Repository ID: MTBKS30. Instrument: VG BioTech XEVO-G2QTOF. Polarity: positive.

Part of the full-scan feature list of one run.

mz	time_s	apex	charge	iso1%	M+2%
487.288	400	1.6e2	-	-	-
149.930	400	1.2e2	-	-	-
201.165	400	4.0e2	-	-	-
161.134	400	3.3e2	-	-	-
588.341	400	3.3e2	1	28	-
616.355	400	2.9e2	-	-	-
153.128	400	2.2e2	-	-	-
553.242	400	1.9e2	-	-	-
261.214	400	1.8e2	-	-	-
249.064	400	1.7e2	-	-	-
439.277	400	4.5e2	-	-	-
593.295	400	4.0e2	-	-	-
121.099	400	3.6e2	-	-	-
135.115	400	2.9e2	-	-	-
147.114	400	2.9e2	-	-	-
109.101	400	2.8e2	-	-	-
836.424	400	2.7e2	-	-	-
175.147	400	2.4e2	-	-	-
107.085	400	2.0e2	-	-	-
614.359	400	1.7e2	-	-	-
95.087	400	1.6e2	-	-	-
213.166	400	1.4e2	-	-	-
437.273	400	1.3e2	-	-	-
623.239	400	1.3e2	-	-	-
625.239	400	1.2e2	-	-	-
607.253	400	1.1e2	-	-	-
235.204	401	6.7e2	-	-	-
616.375	401	5.5e2	-	-	-
439.290	401	4.6e2	-	-	-
487.277	401	2.8e2	-	-	-
133.101	401	2.5e2	-	-	-
301.216	401	2.4e2	-	-	-
123.116	401	2.4e2	-	-	-
149.132	401	2.2e2	-	-	-
173.134	401	1.8e2	-	-	-
139.987	401	1.5e2	-	-	-
679.209	401	1.4e2	-	-	-
589.365	401	1.2e2	-	-	-
203.179	402	3.9e2	-	-	-
671.337	402	3.4e2	-	-	-
251.174	402	2.1e2	-	-	-
119.085	402	1.9e2	-	-	-
623.259	402	1.4e2	-	-	-
594.280	402	1.2e2	-	-	-
505.308	403	1.8e2	-	-	-
123.078	403	1.7e2	-	-	-
533.325	403	1.4e2	-	-	-
289.251	403	1.4e2	-	-	-
463.239	403	1.2e2	-	-	-
487.268	407	4.3e2	1	29	-
766.415	407	4.0e2	-	-	-
541.219	407	3.4e2	-	-	-
532.307	407	3.1e2	-	-	-
291.601	407	2.8e2	-	-	-
105.017	407	1.6e2	-	-	-
130.048	407	1.3e2	-	-	-
485.253	408	6.7e2	1	40	-
127.038	408	3.3e2	-	-	-
689.369	408	3.3e2	-	-	-
283.158	408	2.3e2	-	-	-
90.505	408	1.8e2	-	-	-
128.950	408	1.3e2	-	-	-
283.167	408	6.1e2	-	-	-
442.300	408	2.8e2	-	-	-
517.219	408	1.9e2	-	-	-
312.112	408	1.8e2	-	-	-
249.056	408	1.6e2	-	-	-
387.271	408	1.4e2	-	-	-
546.299	408	1.4e2	-	-	-
190.956	408	1.2e2	-	-	-
186.956	408	1.1e2	-	-	-
231.050	409	3.3e2	-	-	-
502.281	409	3.0e2	-	-	-
406.281	409	2.5e2	-	-	-
599.314	409	2.2e2	-	-	-
420.256	409	1.1e2	-	-	-
419.258	409	5.0e2	-	-	-
516.325	409	2.5e2	-	-	-
142.123	409	1.9e2	-	-	-
111.519	409	1.2e2	-	-	-
435.252	410	5.4e2	-	-	-
293.192	410	1.4e2	-	-	-
112.517	410	1.3e2	-	-	-
436.250	410	1.8e2	-	-	-
177.054	410	1.8e2	-	-	-
962.583	410	1.7e2	-	-	-
923.518	410	1.3e2	-	-	-
225.131	410	1.1e2	-	-	-
490.314	411	7.0e2	1	40	-
511.241	411	4.1e2	-	-	-
485.246	411	2.6e2	-	-	-
519.346	411	2.0e2	-	-	-
311.199	411	1.9e2	-	-	-
503.260	411	1.6e2	-	-	-
417.242	411	1.5e2	-	-	-
472.294	411	1.3e2	-	-	-
506.312	411	1.2e2	-	-	-
534.335	411	2.2e2	-	-	-
960.578	411	1.2e2	-	-	-
789.349	412	3.1e2	-	-	-
